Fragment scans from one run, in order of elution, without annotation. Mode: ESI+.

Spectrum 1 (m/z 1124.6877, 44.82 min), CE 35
m/z = 864.5172, intensity = 29
m/z = 899.4723, intensity = 11
m/z = 949.4730, intensity = 13
m/z = 994.6948, intensity = 22
m/z = 995.6012, intensity = 87
m/z = 1038.6002, intensity = 47
m/z = 1062.6948, intensity = 19
m/z = 1066.0217, intensity = 306
m/z = 1066.6671, intensity = 1000
m/z = 1067.6357, intensity = 44
m/z = 1096.5065, intensity = 49
m/z = 1106.6001, intensity = 342

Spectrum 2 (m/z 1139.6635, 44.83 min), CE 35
m/z = 914.4491, intensity = 15
m/z = 1010.4456, intensity = 41
m/z = 1053.5459, intensity = 30
m/z = 1081.4913, intensity = 1000
m/z = 1082.7161, intensity = 27
m/z = 1111.6123, intensity = 26
m/z = 1121.5254, intensity = 380
m/z = 1122.6462, intensity = 12

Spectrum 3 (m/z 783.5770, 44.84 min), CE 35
m/z = 446.3106, intensity = 142
m/z = 502.1929, intensity = 1000
m/z = 503.2632, intensity = 945
m/z = 520.3526, intensity = 837
m/z = 521.5258, intensity = 746
m/z = 599.6512, intensity = 118
m/z = 600.3100, intensity = 132
m/z = 629.2928, intensity = 168
m/z = 708.6185, intensity = 426

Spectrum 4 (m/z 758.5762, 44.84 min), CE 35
m/z = 265.2929, intensity = 115
m/z = 281.1689, intensity = 212
m/z = 338.1824, intensity = 39
m/z = 429.3329, intensity = 220
m/z = 450.2316, intensity = 285
m/z = 459.1478, intensity = 100
m/z = 478.3450, intensity = 906
m/z = 479.0782, intensity = 181
m/z = 496.2912, intensity = 941
m/z = 501.3443, intensity = 173
m/z = 502.3224, intensity = 1000
m/z = 520.1390, intensity = 449
m/z = 558.0977, intensity = 141
m/z = 573.7120, intensity = 434
m/z = 575.7742, intensity = 188
m/z = 614.1827, intensity = 107
m/z = 617.5417, intensity = 117
m/z = 660.5869, intensity = 473

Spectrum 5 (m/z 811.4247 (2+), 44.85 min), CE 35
m/z = 666.2502, intensity = 151
m/z = 666.9861, intensity = 52
m/z = 680.2250, intensity = 574
m/z = 681.0027, intensity = 214
m/z = 722.7365, intensity = 153
m/z = 723.5422, intensity = 40
m/z = 728.0500, intensity = 83
m/z = 736.7208, intensity = 1000
m/z = 737.3539, intensity = 357
m/z = 737.9864, intensity = 78
m/z = 788.5068, intensity = 267
m/z = 793.7130, intensity = 131
m/z = 994.4175, intensity = 42
m/z = 995.4708, intensity = 49
m/z = 1065.4058, intensity = 50
m/z = 1066.3861, intensity = 96
m/z = 1164.4524, intensity = 97
m/z = 1165.4790, intensity = 212
m/z = 1166.5264, intensity = 78
m/z = 1221.6373, intensity = 46
m/z = 1222.5936, intensity = 98
m/z = 1223.5505, intensity = 40

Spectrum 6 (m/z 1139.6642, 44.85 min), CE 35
m/z = 879.5157, intensity = 10
m/z = 914.6198, intensity = 15
m/z = 1010.4744, intensity = 44
m/z = 1053.5229, intensity = 27
m/z = 1081.5980, intensity = 1000
m/z = 1082.6699, intensity = 24
m/z = 1111.5807, intensity = 27
m/z = 1121.5900, intensity = 370
m/z = 1122.6698, intensity = 14

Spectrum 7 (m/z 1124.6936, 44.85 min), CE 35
m/z = 863.5328, intensity = 17
m/z = 864.5515, intensity = 19
m/z = 898.5251, intensity = 11
m/z = 899.5029, intensity = 14
m/z = 994.5397, intensity = 40
m/z = 995.5986, intensity = 72
m/z = 1037.5690, intensity = 19
m/z = 1038.5698, intensity = 50
m/z = 1062.5931, intensity = 17
m/z = 1065.5239, intensity = 541
m/z = 1066.5664, intensity = 1000
m/z = 1067.5994, intensity = 39
m/z = 1095.6503, intensity = 19
m/z = 1096.6602, intensity = 41
m/z = 1105.6913, intensity = 136
m/z = 1106.6388, intensity = 237

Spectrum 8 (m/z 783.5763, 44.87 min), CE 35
m/z = 501.3693, intensity = 65
m/z = 502.4979, intensity = 1000
m/z = 503.4531, intensity = 375
m/z = 520.2930, intensity = 399
m/z = 521.6663, intensity = 41
m/z = 523.7216, intensity = 286
m/z = 600.6326, intensity = 127
m/z = 724.4136, intensity = 173
m/z = 739.5389, intensity = 71

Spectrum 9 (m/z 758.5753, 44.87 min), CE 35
m/z = 336.3703, intensity = 96
m/z = 478.4440, intensity = 450
m/z = 486.8454, intensity = 89
m/z = 496.3724, intensity = 538
m/z = 502.5739, intensity = 1000
m/z = 506.2103, intensity = 88
m/z = 520.3065, intensity = 71
m/z = 588.9802, intensity = 45
m/z = 598.9863, intensity = 65
m/z = 617.5381, intensity = 285
m/z = 691.9491, intensity = 69
m/z = 733.3729, intensity = 257
m/z = 734.3886, intensity = 70

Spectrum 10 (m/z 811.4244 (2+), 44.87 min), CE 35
m/z = 308.2525, intensity = 25
m/z = 666.2064, intensity = 145
m/z = 666.9894, intensity = 28
m/z = 680.2712, intensity = 506
m/z = 680.9371, intensity = 178
m/z = 723.0302, intensity = 154
m/z = 728.0262, intensity = 45
m/z = 736.8118, intensity = 1000
m/z = 737.5647, intensity = 323
m/z = 788.5535, intensity = 214
m/z = 793.6696, intensity = 108
m/z = 794.4511, intensity = 25
m/z = 802.1736, intensity = 45
m/z = 995.4482, intensity = 35
m/z = 1065.4507, intensity = 41
m/z = 1066.4932, intensity = 76
m/z = 1067.5592, intensity = 25
m/z = 1164.4735, intensity = 79
m/z = 1165.5310, intensity = 174
m/z = 1166.5400, intensity = 60
m/z = 1222.5516, intensity = 77
m/z = 1223.4763, intensity = 24

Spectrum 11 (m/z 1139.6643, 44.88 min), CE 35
m/z = 914.5416, intensity = 17
m/z = 1010.5383, intensity = 36
m/z = 1053.5664, intensity = 26
m/z = 1081.5499, intensity = 1000
m/z = 1082.6885, intensity = 27
m/z = 1111.5701, intensity = 32
m/z = 1121.5709, intensity = 414

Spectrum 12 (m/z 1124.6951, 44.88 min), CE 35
m/z = 863.6768, intensity = 17
m/z = 864.4869, intensity = 18
m/z = 898.7207, intensity = 12
m/z = 899.6241, intensity = 14
m/z = 949.7097, intensity = 12
m/z = 967.5946, intensity = 11
m/z = 994.7036, intensity = 49
m/z = 995.6123, intensity = 64
m/z = 1037.7698, intensity = 15
m/z = 1038.5271, intensity = 35
m/z = 1062.6115, intensity = 16
m/z = 1065.7880, intensity = 416
m/z = 1066.6274, intensity = 1000
m/z = 1067.6849, intensity = 40
m/z = 1095.7046, intensity = 13
m/z = 1096.6383, intensity = 47
m/z = 1105.7988, intensity = 91
m/z = 1106.6239, intensity = 249
m/z = 1107.7324, intensity = 13

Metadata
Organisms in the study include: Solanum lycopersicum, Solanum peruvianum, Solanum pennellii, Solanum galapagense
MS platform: LTQ-FT (Thermo Fisher Scientific)
This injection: organism: Solanum peruvianum; tissue: fruit; cultivar: LA3858
Dataset: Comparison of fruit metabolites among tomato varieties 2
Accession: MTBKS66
